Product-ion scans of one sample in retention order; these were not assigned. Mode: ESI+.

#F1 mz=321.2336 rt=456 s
strong (>30%): 69.069 81.069 93.069 95.085 105.069 107.085 109.102 121.101 133.101 147.118 149.131 159.115 161.134 257.224
medium (5-30%): 67.054 79.054 83.087 91.054 108.089 110.102 117.073 119.085 123.116 131.084 135.118 145.099 151.074 163.149 173.134 175.148 187.153 189.159 201.162 267.205 285.228 303.234

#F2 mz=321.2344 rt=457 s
strong (>30%): 81.069 91.054 93.069 95.085 107.085 109.100 119.086 121.101 133.101 135.118 145.102 147.115
medium (5-30%): 67.055 69.069 79.055 83.085 94.072 105.070 120.087 123.120 131.086 134.103 137.130 149.131 151.072 159.117 161.136 163.148 173.131 175.149 187.144 201.163 257.230 275.232 303.251 304.237

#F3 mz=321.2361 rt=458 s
strong (>30%): 81.070 93.070 95.086 107.085 109.101 121.103 133.102 135.115 147.116 159.115 161.133 173.130
medium (5-30%): 67.053 69.069 79.053 83.089 91.055 97.064 97.101 105.071 108.088 119.086 123.115 131.087 135.079 145.100 148.119 149.098 149.134 163.148 175.147 185.129 187.148 201.160 257.230 303.225

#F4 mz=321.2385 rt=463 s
strong (>30%): 67.055 81.071 93.070 95.086 107.086 109.104 119.085 121.102 133.101 135.114 147.118 149.131 161.131
medium (5-30%): 69.069 79.054 83.085 91.054 97.101 105.071 117.069 123.116 131.083 136.123 145.101 149.095 159.119 163.144 171.121 173.131 175.148 187.152 188.149 201.160 215.181 257.230 303.245

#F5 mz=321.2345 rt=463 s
strong (>30%): 67.054 81.070 93.070 95.087 107.085 109.102 119.086 121.101 123.117 133.100 135.117
medium (5-30%): 69.071 79.053 83.085 91.056 105.070 108.086 109.062 117.070 122.104 131.085 145.099 147.120 148.120 149.136 159.118 161.095 161.137 173.135 175.112 175.153 187.145 201.162 257.227 285.222 303.228

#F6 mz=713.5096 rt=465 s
strong (>30%): 321.241
medium (5-30%): 303.234 304.232 322.241 323.243 339.256
weak (<5%): 109.099 163.043 191.137 257.250 275.341 319.221 337.238 339.330

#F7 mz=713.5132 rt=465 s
strong (>30%): 321.242
medium (5-30%): 303.234 304.239 322.248 339.254
weak (<5%): 186.142 322.393

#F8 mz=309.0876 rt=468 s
strong (>30%): 163.038
medium (5-30%): 81.070 119.082 135.046 145.028 164.046
weak (<5%): 123.048 165.053 227.193

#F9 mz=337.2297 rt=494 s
strong (>30%): 67.054 79.055 81.069 93.069 95.086 105.071 107.087 109.101 119.085 121.101 131.087 133.102 135.117 145.101 147.117 157.101 159.119 161.133 171.117 173.132 185.130 199.148 213.166 255.213 301.219
medium (5-30%): 91.054 117.069 123.117 143.083 149.102 149.131 187.149 189.165 256.221 283.204 319.231

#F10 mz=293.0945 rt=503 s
strong (>30%): 147.044
medium (5-30%): 119.048 148.045
weak (<5%): 68.998 83.048 91.057 120.052 121.029 122.117 202.088

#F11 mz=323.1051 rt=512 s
strong (>30%): 177.055
medium (5-30%): 67.050 107.085 117.034 145.029 161.125 178.059
weak (<5%): 95.085 99.043 109.100 111.041 121.096 137.058 139.081 146.032 149.064 163.033 189.170 203.137 305.145

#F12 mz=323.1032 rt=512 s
strong (>30%): 177.055
medium (5-30%): 93.072 95.085 109.102 145.029 178.059
weak (<5%): 81.067 91.064 105.073 107.084 117.031 119.085 121.103 123.076 133.099 146.032 157.115 159.117 161.131 163.048 179.062 187.146 243.144 247.075 303.111

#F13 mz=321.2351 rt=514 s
strong (>30%): 177.054
medium (5-30%): 81.070 95.087 107.086 109.100 121.104 123.117 145.030 149.133
weak (<5%): 69.070 71.050 83.085 91.054 93.072 99.046 111.044 117.034 119.081 131.083 133.100 135.118 145.100 147.117 149.058 159.117 161.127 173.137 175.164 178.058 187.142 189.158 191.059 197.121 201.166 285.214 303.237

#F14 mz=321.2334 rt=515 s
strong (>30%): 145.026 177.055
medium (5-30%): 67.055 69.070 81.070 83.085 93.071 95.086 105.069 107.085 109.100 117.035 119.082 123.120 135.116 145.098 149.135 161.128 173.150 175.155 178.061
weak (<5%): 79.055 83.050 94.088 131.079 133.099 141.128 147.116 149.053 149.091 159.123 163.170 164.160 203.181 233.166 303.227

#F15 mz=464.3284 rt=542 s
strong (>30%): 446.322
medium (5-30%): 84.078 144.104 145.104 428.303 428.343 447.332 448.321 448.400
weak (<5%): 287.240

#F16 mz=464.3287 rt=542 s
strong (>30%): 446.327 447.329 464.333
medium (5-30%): 81.071 84.080 144.101 448.334
weak (<5%): 85.092 110.918 145.105 161.137 251.186 253.192 448.448

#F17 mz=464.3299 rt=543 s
strong (>30%): 446.325 447.328 464.335
medium (5-30%): 84.081 144.103
weak (<5%): 137.118 145.105 215.168 361.172 428.319 429.338 446.239 448.324 449.369

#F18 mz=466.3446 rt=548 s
strong (>30%): 144.102 448.342
medium (5-30%): 84.080 145.103 149.102 173.139 446.326 447.327 449.352 464.332
weak (<5%): 97.103 169.111 185.088 192.161 446.402 464.386

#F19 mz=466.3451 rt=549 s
strong (>30%): 144.103 448.345 449.343
medium (5-30%): 84.080 145.111 446.334 447.331 449.421
weak (<5%): 95.083 130.093 159.110 450.363

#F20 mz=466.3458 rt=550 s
strong (>30%): 144.101 448.341 466.350
medium (5-30%): 84.079 449.344
weak (<5%): 81.070 133.106 145.105 145.133 149.122 157.114 159.117 207.132 235.178 446.320 450.359

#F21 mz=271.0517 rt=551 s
strong (>30%): 153.016
medium (5-30%): 145.022 174.963 201.161

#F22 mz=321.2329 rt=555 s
strong (>30%): 81.069 93.070 95.086 107.085 109.101 119.084 121.100 123.116 133.099 135.116 147.119
medium (5-30%): 67.056 69.070 79.054 82.072 83.086 91.054 96.090 105.071 131.085 136.119 137.130 145.104 149.134 150.098 159.117 161.134 163.149 173.131 175.147 187.151 189.165 247.172 257.216 285.215 303.229

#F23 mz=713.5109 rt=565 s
strong (>30%): 303.225 321.240 339.252 340.256 357.266
medium (5-30%): 285.216 287.296 304.228 319.228 321.298 322.247 339.353 358.275

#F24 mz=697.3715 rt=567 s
strong (>30%): 195.064 287.233 305.247 431.279 449.288 467.304
medium (5-30%): 95.087 109.100 149.058 149.150 151.180 167.073 177.055 178.062 213.084 213.156 259.239 260.251 269.229 270.231 288.233 303.221 306.244 307.241 307.279 321.247 323.259 413.267 414.276 431.360 432.286 450.296 467.367 468.299 643.326
weak (<5%): 155.103

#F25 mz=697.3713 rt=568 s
strong (>30%): 287.234 305.248 467.302
medium (5-30%): 135.134 149.130 165.159 167.073 177.051 195.067 195.128 269.226 277.254 288.237 289.282 303.231 306.250 306.308 307.246 321.250 366.677 413.263 431.274 432.289 449.288 450.285 463.291 468.297 625.354
weak (<5%): 161.136 235.163 249.183 259.260 293.212 305.086 395.268 414.270

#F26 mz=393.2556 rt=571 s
strong (>30%): 81.069 95.084 107.086 109.101 121.099 123.117 133.100 135.114 145.103 147.119 149.133 161.131
medium (5-30%): 67.052 69.070 79.054 83.085 93.070 99.044 105.070 110.104 111.083 119.086 123.080 131.085 136.114 137.131 159.115 163.156 173.131 175.146 189.162 215.184 229.194 270.227 271.241 289.248

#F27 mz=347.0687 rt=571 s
strong (>30%): 80.055 153.018 153.053 154.064 159.138 165.017 259.066 286.047 287.054 288.055 291.075 314.034 315.053 316.054 317.059 331.043 332.055
medium (5-30%): 95.085 139.033 145.106 258.074 286.227 303.038 318.070 330.108

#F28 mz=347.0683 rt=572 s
strong (>30%): 139.038 153.018 153.059 165.015 258.055 269.038 286.045 287.055 291.091 315.046 331.042 332.053
medium (5-30%): 135.115 167.075 181.053 182.061 183.084 228.066 229.063 231.061 257.031 259.050 271.056 288.063 314.059 317.061 320.087 331.110

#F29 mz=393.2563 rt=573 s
strong (>30%): 81.070 93.070 95.085 107.087 109.101 121.101 123.116 135.117 149.132
medium (5-30%): 67.053 69.070 79.055 83.084 94.071 97.067 97.104 105.069 111.081 111.112 119.085 122.104 123.078 133.108 137.131 145.104 147.114 151.113 151.142 159.119 161.134 175.150 187.149 189.165 201.166 215.174 289.251

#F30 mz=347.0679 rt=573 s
strong (>30%): 153.020 286.048 287.051 315.050 332.056
medium (5-30%): 106.044 123.117 139.041 149.091 153.056 154.060 178.031 181.048 191.042 201.175 231.078 258.054 286.117 288.066 291.094 303.037 314.035 316.050 317.068 318.077 331.039

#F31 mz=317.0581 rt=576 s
strong (>30%): 95.085 153.017 257.056 274.046 285.036 302.040 303.040
medium (5-30%): 109.102 119.085 139.043 165.013 229.043 299.149

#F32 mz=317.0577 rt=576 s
strong (>30%): 302.040
medium (5-30%): 133.100 153.019 171.137 177.055 201.161 228.046 257.034 258.051 274.051 285.041 303.038

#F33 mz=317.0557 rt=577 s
strong (>30%): 302.040
medium (5-30%): 83.091 111.076 149.135 153.018 165.058 194.014 197.132 198.151 229.043 257.045 258.072 273.039 273.216 274.045 285.041 286.034 288.071 303.044

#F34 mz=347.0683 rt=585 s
strong (>30%): 332.051
medium (5-30%): 145.098 315.064 317.032 332.147 333.054
weak (<5%): 69.068 93.072 95.086 131.082 229.218 334.104

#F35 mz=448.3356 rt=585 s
strong (>30%): 84.081 144.102 430.331 431.330
medium (5-30%): 271.218 432.341
weak (<5%): 91.072 145.108 362.311

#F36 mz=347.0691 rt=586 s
strong (>30%): 332.056
medium (5-30%): 67.053 317.040 333.055 334.069
weak (<5%): 95.086 99.080 123.113 167.999 303.112

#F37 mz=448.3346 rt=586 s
strong (>30%): 144.100 430.331 431.334
medium (5-30%): 84.080 432.335
weak (<5%): 126.112 145.110

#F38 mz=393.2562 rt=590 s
strong (>30%): 81.069 93.069 95.085 107.086 109.101 121.101 123.117 135.118 147.116 149.131 175.148 289.252
medium (5-30%): 69.033 69.071 79.053 83.084 96.091 97.100 105.071 119.087 125.097 133.102 137.130 145.098 151.111 159.117 161.130 163.148 173.134 177.164 189.162 201.164 215.177 216.183 271.243 290.260

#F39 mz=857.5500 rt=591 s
strong (>30%): 393.263
medium (5-30%): 271.242 375.254 394.265 411.273 412.283 429.287
weak (<5%): 289.256 290.251 307.264 376.261 395.270 430.295

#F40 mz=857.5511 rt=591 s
strong (>30%): 393.265 394.267 411.274
medium (5-30%): 271.239 307.258 375.254 412.275 429.284
weak (<5%): 289.256 308.251 376.251 395.298 430.298

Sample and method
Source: Eremophila galeata
MS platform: micrOTOF-Q II
This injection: material: leaf extract; phylogenetic clade: h11; setting: eremean
Project: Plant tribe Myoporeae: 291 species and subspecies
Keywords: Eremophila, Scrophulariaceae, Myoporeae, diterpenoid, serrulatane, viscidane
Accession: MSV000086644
